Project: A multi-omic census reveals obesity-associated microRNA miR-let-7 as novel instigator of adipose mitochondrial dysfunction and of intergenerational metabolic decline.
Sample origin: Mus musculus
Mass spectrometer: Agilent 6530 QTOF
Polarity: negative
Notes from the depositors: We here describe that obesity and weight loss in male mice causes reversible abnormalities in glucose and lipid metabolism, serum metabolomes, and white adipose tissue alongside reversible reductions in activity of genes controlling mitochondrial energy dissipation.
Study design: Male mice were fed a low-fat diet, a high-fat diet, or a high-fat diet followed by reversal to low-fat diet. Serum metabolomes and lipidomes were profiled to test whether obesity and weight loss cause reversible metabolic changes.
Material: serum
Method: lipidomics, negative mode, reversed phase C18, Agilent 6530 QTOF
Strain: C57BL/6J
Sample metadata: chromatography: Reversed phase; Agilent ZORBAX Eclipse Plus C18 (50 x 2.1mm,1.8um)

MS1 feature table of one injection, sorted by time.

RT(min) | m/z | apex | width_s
4.80 | 441.255 | 2.0e3 | 7
4.80 | 503.375 | 2.0e3 | 5
4.80 | 209.008 | 1.9e3 | 21
4.80 | 381.233 | 1.7e3 | 7
4.80 | 101.936 | 1.7e3 | 11
4.80 | 403.123 | 1.5e3 | 34
4.80 | 447.039 | 1.5e3 | 20
4.80 | 221.004 | 1.4e3 | 7
4.80 | 134.049 | 1.3e3 | 13
4.80 | 212.100 | 1.3e3 | 7
4.80 | 242.070 | 1.3e3 | 6
4.80 | 180.976 | 1.2e3 | 11
4.80 | 633.037 | 1.2e3 | 19
4.80 | 299.148 | 1.2e3 | 4
4.80 | 403.010 | 1.1e3 | 6
4.80 | 361.137 | 1.1e3 | 3
4.80 | 363.145 | 1.1e3 | 11
4.81 | 335.038 | 2.5e3 | 20
4.81 | 557.458 | 2.5e3 | 24
4.81 | 359.189 | 2.0e3 | 8
4.81 | 198.034 | 1.6e3 | 5
4.81 | 455.016 | 1.5e3 | 9
4.81 | 483.142 | 1.4e3 | 9
4.81 | 391.182 | 1.2e3 | 4
4.81 | 278.190 | 1.2e3 | 10
4.81 | 560.473 | 1.2e3 | 6
4.81 | 256.066 | 1.2e3 | 5
4.82 | 325.313 | 2.8e3 | 15
4.82 | 363.328 | 2.8e3 | 9
4.82 | 197.966 | 2.2e3 | 19
4.82 | 389.293 | 2.2e3 | 273
4.82 | 621.002 | 1.8e3 | 10
4.82 | 421.220 | 1.6e3 | 5
4.82 | 202.034 | 1.5e3 | 11
4.82 | 292.025 | 1.5e3 | 8
4.82 | 884.561 | 1.5e3 | 7
4.82 | 382.015 | 1.3e3 | 23
4.82 | 449.005 | 1.2e3 | 9
4.82 | 159.080 | 1.2e3 | 4
4.82 | 146.981 | 1.2e3 | 7
4.82 | 115.030 | 1.1e3 | 4
4.83 | 215.039 | 1.6e3 | 6
4.83 | 763.590 | 1.6e3 | 6
4.83 | 709.021 | 1.6e3 | 7
4.83 | 105.020 | 1.5e3 | 7
4.83 | 220.086 | 1.4e3 | 9
4.83 | 426.369 | 1.3e3 | 23
4.83 | 307.029 | 1.2e3 | 14
4.83 | 240.980 | 1.2e3 | 17
4.84 | 300.013 | 2.0e3 | 97
4.84 | 797.539 | 1.2e3 | 7
4.84 | 419.236 | 1.2e3 | 8
4.84 | 970.574 | 2.6e3 | 16
4.84 | 545.420 | 1.2e3 | 3
4.85 | 1002.568 | 1.3e3 | 12
4.86 | 508.373 | 1.5e3 | 14
4.86 | 212.103 | 1.4e3 | 17
4.88 | 760.495 | 2.6e3 | 8
4.88 | 241.220 | 2.4e3 | 29
4.88 | 269.246 | 2.0e3 | 4
4.89 | 850.561 | 2.0e3 | 8
4.89 | 284.270 | 1.6e3 | 17
4.89 | 1036.567 | 1.6e3 | 6
4.89 | 365.270 | 1.2e3 | 8
4.89 | 235.135 | 1.2e3 | 13
4.90 | 954.566 | 2.6e3 | 9
4.91 | 351.328 | 2.1e3 | 6
4.91 | 269.094 | 2.1e3 | 7
4.91 | 948.560 | 1.3e3 | 4
4.91 | 254.224 | 1.3e3 | 22
4.92 | 280.237 | 1.1e3 | 9
4.93 | 225.009 | 2.6e3 | 12
4.93 | 1004.581 | 2.4e3 | 8
4.93 | 717.569 | 1.1e3 | 5
4.93 | 359.005 | 1.1e3 | 9
4.94 | 575.433 | 1.6e3 | 10
4.94 | 717.561 | 1.2e3 | 7
4.94 | 1086.581 | 1.2e3 | 10
4.94 | 744.561 | 1.4e3 | 6
4.94 | 895.565 | 1.1e3 | 9
4.95 | 202.034 | 1.4e3 | 6
4.96 | 155.002 | 2.1e3 | 13
4.96 | 948.577 | 1.2e3 | 6
4.96 | 994.579 | 1.2e3 | 6
4.96 | 101.024 | 1.1e3 | 3
4.97 | 288.016 | 1.4e3 | 3
4.97 | 871.575 | 1.3e3 | 8
4.97 | 780.561 | 1.2e3 | 8
4.98 | 971.581 | 1.4e3 | 10
4.99 | 947.583 | 2.3e3 | 7
4.99 | 431.184 | 1.2e3 | 7
5.00 | 829.580 | 2.4e3 | 7
5.00 | 1028.581 | 1.9e3 | 7
5.00 | 423.142 | 1.3e3 | 8
5.00 | 321.006 | 1.2e3 | 3
5.01 | 309.182 | 2.1e3 | 20
5.02 | 570.511 | 1.9e3 | 8
5.02 | 285.185 | 1.9e3 | 12
5.02 | 421.162 | 1.7e3 | 8
5.02 | 778.559 | 1.4e3 | 6
5.03 | 876.573 | 1.5e3 | 3
5.04 | 341.116 | 2.5e3 | 6
5.04 | 852.577 | 2.1e3 | 7
5.04 | 101.007 | 2.0e3 | 7
5.04 | 538.484 | 1.2e3 | 11
5.04 | 311.173 | 1.1e3 | 13
5.04 | 853.576 | 1.1e3 | 6
5.04 | 577.447 | 2.1e3 | 8
5.04 | 475.213 | 1.8e3 | 93
5.05 | 761.591 | 1.4e3 | 4
5.05 | 1144.586 | 1.3e3 | 4
5.05 | 467.305 | 1.1e3 | 5
5.06 | 874.547 | 1.2e3 | 6
5.07 | 1062.583 | 2.8e3 | 4
5.07 | 1138.569 | 1.8e3 | 5
5.07 | 736.493 | 1.3e3 | 6
5.08 | 1056.568 | 2.2e3 | 6
5.08 | 439.381 | 1.8e3 | 36
5.08 | 410.317 | 1.3e3 | 14
5.08 | 219.008 | 1.2e3 | 22
5.08 | 297.087 | 1.7e3 | 8
5.08 | 694.482 | 1.5e3 | 7
5.09 | 1656.135 | 2.2e3 | 5
5.09 | 760.590 | 2.1e3 | 7
5.09 | 1481.888 | 2.0e3 | 8
5.09 | 688.495 | 1.8e3 | 7
5.09 | 335.222 | 1.8e3 | 41
5.09 | 718.484 | 1.5e3 | 8
5.09 | 579.409 | 1.3e3 | 10
5.10 | 283.035 | 2.2e3 | 64
5.10 | 203.033 | 1.6e3 | 34
5.10 | 186.042 | 1.5e3 | 24
5.10 | 156.030 | 1.3e3 | 19
5.10 | 176.060 | 1.1e3 | 15
5.11 | 135.032 | 1.7e3 | 12
5.11 | 720.497 | 1.5e3 | 6
5.13 | 810.513 | 1.9e3 | 4
5.13 | 764.522 | 1.2e3 | 10
5.13 | 288.016 | 1.1e3 | 2
5.13 | 775.550 | 2.8e3 | 7
5.13 | 1480.887 | 1.9e3 | 8
5.13 | 365.268 | 1.4e3 | 38
5.15 | 104.037 | 1.1e3 | 16
5.16 | 363.254 | 2.0e3 | 58
5.16 | 236.975 | 1.6e3 | 11
5.16 | 113.074 | 1.6e3 | 6
5.17 | 185.048 | 1.1e3 | 8
5.17 | 564.346 | 1.1e3 | 10
5.18 | 918.551 | 2.8e3 | 7
5.18 | 292.037 | 2.0e3 | 9
5.18 | 212.102 | 1.3e3 | 2
5.18 | 744.523 | 1.1e3 | 3
5.19 | 1646.130 | 2.8e3 | 6
5.19 | 901.595 | 2.1e3 | 6
5.20 | 826.562 | 2.5e3 | 8
5.20 | 868.583 | 2.1e3 | 8
5.20 | 850.562 | 2.1e3 | 10
5.20 | 1022.565 | 1.5e3 | 11
5.20 | 129.057 | 1.1e3 | 16
5.21 | 421.331 | 2.5e3 | 8
5.21 | 219.010 | 1.3e3 | 5
5.21 | 1029.585 | 1.2e3 | 10
5.22 | 297.087 | 1.1e3 | 9
5.23 | 221.012 | 1.2e3 | 15
5.23 | 787.530 | 1.1e3 | 6
5.23 | 340.332 | 1.8e3 | 12
5.23 | 195.085 | 1.6e3 | 8
5.23 | 1080.566 | 1.2e3 | 8
5.23 | 828.567 | 1.1e3 | 7
5.24 | 998.563 | 2.2e3 | 8
5.24 | 197.052 | 2.1e3 | 36
5.24 | 1028.581 | 2.1e3 | 9
5.25 | 202.034 | 1.3e3 | 9
5.25 | 253.036 | 1.2e3 | 6
5.26 | 1625.144 | 1.3e3 | 12
5.26 | 353.212 | 1.3e3 | 5
5.27 | 225.011 | 1.4e3 | 4
5.28 | 212.100 | 1.7e3 | 6
5.28 | 155.029 | 1.3e3 | 4
5.28 | 157.085 | 1.1e3 | 20
5.28 | 1626.158 | 1.1e3 | 19
5.29 | 655.530 | 2.7e3 | 7
5.29 | 594.510 | 1.6e3 | 9
5.29 | 284.270 | 1.6e3 | 66
5.29 | 872.593 | 1.3e3 | 13
5.30 | 217.126 | 2.0e3 | 3
5.31 | 292.038 | 1.4e3 | 2
5.31 | 1001.584 | 1.3e3 | 12
5.31 | 240.977 | 1.1e3 | 8
5.32 | 269.097 | 1.9e3 | 8
5.32 | 974.590 | 1.1e3 | 9
5.33 | 795.580 | 1.3e3 | 7
5.33 | 340.131 | 1.3e3 | 3
5.33 | 212.104 | 1.1e3 | 4
5.33 | 956.579 | 1.3e3 | 8
5.34 | 563.432 | 1.1e3 | 6
5.34 | 828.572 | 1.1e3 | 18
5.35 | 253.037 | 1.5e3 | 2
5.35 | 742.565 | 1.5e3 | 5
5.36 | 708.498 | 1.6e3 | 9
5.36 | 763.809 | 1.3e3 | 6
5.36 | 920.564 | 1.1e3 | 9
5.37 | 554.515 | 2.3e3 | 7
5.37 | 553.503 | 1.7e3 | 10
5.37 | 1008.548 | 1.6e3 | 3
5.37 | 893.598 | 1.6e3 | 7
5.37 | 927.520 | 1.4e3 | 4
5.37 | 1024.580 | 1.2e3 | 10
5.37 | 927.600 | 1.2e3 | 4
5.37 | 1030.596 | 2.6e3 | 8
5.37 | 1468.884 | 1.1e3 | 7
5.38 | 902.519 | 1.7e3 | 4
5.38 | 844.817 | 1.3e3 | 2
5.38 | 202.036 | 1.1e3 | 6
5.39 | 902.594 | 1.3e3 | 20
5.39 | 195.087 | 1.3e3 | 5
5.40 | 896.574 | 1.8e3 | 18
5.40 | 579.401 | 1.5e3 | 17
5.41 | 582.512 | 2.0e3 | 7
5.41 | 566.453 | 1.8e3 | 14
5.41 | 1082.582 | 1.3e3 | 12
5.42 | 469.031 | 2.5e3 | 7
5.42 | 335.037 | 1.8e3 | 6
5.42 | 1088.599 | 1.8e3 | 11
5.42 | 1000.580 | 1.8e3 | 13
5.42 | 253.033 | 1.6e3 | 3
5.43 | 538.999 | 1.1e3 | 16
5.43 | 276.996 | 1.1e3 | 8
5.44 | 101.006 | 1.8e3 | 16
5.44 | 912.594 | 1.5e3 | 9
5.44 | 373.017 | 1.3e3 | 10
5.44 | 217.166 | 1.1e3 | 4
5.45 | 734.511 | 2.8e3 | 8
5.45 | 288.014 | 1.6e3 | 11
5.45 | 747.543 | 1.3e3 | 8
5.45 | 203.034 | 1.3e3 | 7
5.45 | 221.011 | 1.2e3 | 8
5.46 | 335.222 | 1.7e3 | 29
5.47 | 155.004 | 2.7e3 | 18
5.47 | 113.074 | 1.8e3 | 7
5.47 | 770.522 | 1.3e3 | 7
5.51 | 796.543 | 1.8e3 | 4
5.51 | 212.101 | 1.5e3 | 10
5.51 | 137.034 | 1.0e3 | 7
5.52 | 855.595 | 2.5e3 | 12
5.52 | 916.594 | 1.3e3 | 16
5.52 | 210.041 | 1.1e3 | 7
5.52 | 292.036 | 1.6e3 | 5
5.53 | 849.598 | 2.5e3 | 8
5.53 | 841.592 | 2.0e3 | 12
5.53 | 1660.165 | 1.8e3 | 8
5.53 | 795.557 | 1.7e3 | 11
5.54 | 903.602 | 1.7e3 | 12
5.54 | 796.550 | 1.4e3 | 7
5.54 | 236.975 | 1.1e3 | 6
5.55 | 822.569 | 2.9e3 | 4
5.55 | 856.592 | 1.3e3 | 4
5.55 | 876.557 | 1.3e3 | 13
5.56 | 217.126 | 1.9e3 | 6
5.56 | 466.313 | 1.4e3 | 28
5.57 | 171.137 | 1.7e3 | 13
5.57 | 1058.583 | 2.4e3 | 14
5.57 | 435.348 | 1.2e3 | 10
5.57 | 319.235 | 1.1e3 | 9
5.58 | 802.592 | 1.7e3 | 11
5.60 | 850.596 | 2.7e3 | 10
5.60 | 726.589 | 2.4e3 | 6
5.60 | 212.102 | 1.5e3 | 28
5.60 | 1146.602 | 1.4e3 | 8
5.61 | 786.610 | 2.3e3 | 6
5.61 | 579.403 | 1.5e3 | 20
5.61 | 575.434 | 1.3e3 | 7
5.62 | 453.396 | 2.6e3 | 18
5.62 | 340.127 | 1.3e3 | 24
5.62 | 922.580 | 1.1e3 | 5
5.62 | 101.008 | 2.0e3 | 4
5.62 | 269.096 | 1.8e3 | 10
5.62 | 1140.586 | 1.6e3 | 14
5.62 | 908.600 | 1.1e3 | 5
5.62 | 254.223 | 1.1e3 | 46
5.64 | 856.605 | 1.9e3 | 13
5.64 | 276.995 | 1.5e3 | 13
5.64 | 388.033 | 1.4e3 | 13
5.65 | 341.114 | 2.5e3 | 12
5.65 | 101.006 | 2.1e3 | 64
5.65 | 388.030 | 1.6e3 | 8
5.65 | 539.003 | 1.1e3 | 9
5.66 | 373.014 | 2.1e3 | 10
5.66 | 422.133 | 2.0e3 | 9
5.66 | 563.470 | 1.4e3 | 7
5.66 | 353.212 | 1.4e3 | 24
5.66 | 253.144 | 1.1e3 | 14
5.66 | 499.177 | 1.1e3 | 8
5.66 | 551.034 | 1.7e3 | 9
5.66 | 195.084 | 1.4e3 | 6
5.66 | 464.016 | 1.1e3 | 12
5.66 | 430.160 | 1.1e3 | 11
5.67 | 780.520 | 1.8e3 | 8
5.68 | 627.018 | 1.2e3 | 8
5.68 | 321.009 | 1.1e3 | 4
5.68 | 359.002 | 1.1e3 | 9
5.70 | 876.609 | 2.1e3 | 8
5.70 | 285.184 | 1.9e3 | 49
5.70 | 545.016 | 1.9e3 | 12
5.70 | 421.158 | 1.1e3 | 7
5.71 | 910.521 | 2.4e3 | 7
5.71 | 752.527 | 1.5e3 | 7
5.71 | 174.004 | 1.1e3 | 9
5.71 | 269.091 | 2.0e3 | 3
5.71 | 253.036 | 1.8e3 | 15
5.71 | 992.522 | 1.7e3 | 6
5.71 | 798.528 | 1.7e3 | 8
5.72 | 285.186 | 1.9e3 | 9
5.72 | 572.484 | 1.9e3 | 6
5.72 | 886.527 | 1.5e3 | 4
5.72 | 968.528 | 1.2e3 | 4
5.72 | 877.613 | 1.1e3 | 5
5.72 | 647.450 | 1.1e3 | 5
5.73 | 700.527 | 2.9e3 | 8
5.73 | 572.481 | 1.5e3 | 4
5.73 | 650.497 | 1.5e3 | 6
5.74 | 788.622 | 1.6e3 | 7
5.74 | 1172.617 | 1.4e3 | 7
5.74 | 319.233 | 1.4e3 | 15
5.75 | 626.538 | 2.8e3 | 7
5.75 | 778.596 | 1.9e3 | 8
5.75 | 1166.600 | 1.7e3 | 10
5.75 | 297.088 | 1.3e3 | 27
5.76 | 365.266 | 1.2e3 | 39
5.76 | 582.510 | 1.1e3 | 7
5.76 | 1085.602 | 1.4e3 | 10
5.76 | 128.037 | 1.1e3 | 64
5.77 | 1135.707 | 1.5e3 | 5
5.77 | 195.085 | 1.3e3 | 4
5.77 | 520.912 | 1.2e3 | 8
5.78 | 217.163 | 1.2e3 | 6
5.78 | 221.011 | 1.1e3 | 8
5.78 | 928.826 | 1.1e3 | 10
5.79 | 155.007 | 2.6e3 | 8
5.79 | 904.625 | 2.4e3 | 8
5.79 | 874.616 | 2.3e3 | 8
5.79 | 1084.599 | 2.1e3 | 13
5.79 | 822.565 | 1.5e3 | 10
5.79 | 219.010 | 1.3e3 | 11
5.80 | 223.142 | 1.4e3 | 2
5.80 | 654.468 | 1.2e3 | 6
5.81 | 653.470 | 2.4e3 | 7
5.81 | 292.035 | 1.4e3 | 12
5.81 | 639.567 | 1.2e3 | 11
5.81 | 929.619 | 1.6e3 | 12
5.81 | 644.529 | 1.5e3 | 6
5.81 | 202.039 | 1.2e3 | 5
5.82 | 171.136 | 1.7e3 | 9
5.83 | 1647.983 | 2.5e3 | 2
5.83 | 155.003 | 2.4e3 | 15
5.83 | 1654.193 | 1.8e3 | 7
5.83 | 983.016 | 1.7e3 | 15
5.83 | 656.884 | 1.3e3 | 8
5.83 | 792.860 | 1.1e3 | 19
5.84 | 186.042 | 1.3e3 | 19
5.85 | 121.034 | 2.0e3 | 168
5.85 | 234.980 | 2.0e3 | 16
5.85 | 449.153 | 1.1e3 | 59
5.86 | 337.236 | 2.6e3 | 67
5.86 | 855.575 | 1.2e3 | 3
5.86 | 1678.191 | 1.1e3 | 8
5.86 | 185.047 | 1.1e3 | 7
5.87 | 975.615 | 2.7e3 | 10
5.87 | 854.561 | 2.2e3 | 5
5.87 | 922.586 | 1.8e3 | 10
5.87 | 1056.612 | 1.5e3 | 9
5.88 | 511.352 | 1.7e3 | 60
5.88 | 796.585 | 1.6e3 | 10
5.88 | 653.478 | 1.5e3 | 5
5.89 | 774.542 | 2.7e3 | 12
5.89 | 269.098 | 1.9e3 | 4
5.89 | 775.558 | 1.1e3 | 9
5.90 | 294.182 | 1.6e3 | 29
5.90 | 1026.596 | 2.2e3 | 9
5.90 | 223.142 | 1.9e3 | 3
5.90 | 365.270 | 1.6e3 | 7
5.90 | 203.032 | 1.6e3 | 17
5.90 | 223.184 | 1.1e3 | 7
5.91 | 1114.616 | 2.2e3 | 9
5.91 | 751.544 | 1.7e3 | 15
5.91 | 1108.601 | 1.4e3 | 10
5.91 | 814.639 | 1.2e3 | 10
5.91 | 365.035 | 1.1e3 | 12
5.92 | 1190.597 | 1.4e3 | 8
5.93 | 817.638 | 2.1e3 | 5
5.93 | 288.011 | 1.9e3 | 6
5.93 | 321.002 | 1.3e3 | 9
5.93 | 1196.617 | 1.1e3 | 9
5.93 | 311.171 | 1.1e3 | 22
5.94 | 277.187 | 2.7e3 | 114
5.94 | 467.411 | 1.3e3 | 21
5.94 | 254.223 | 1.3e3 | 26
5.94 | 335.223 | 1.2e3 | 17
5.95 | 886.614 | 1.1e3 | 9
5.95 | 736.530 | 1.3e3 | 14
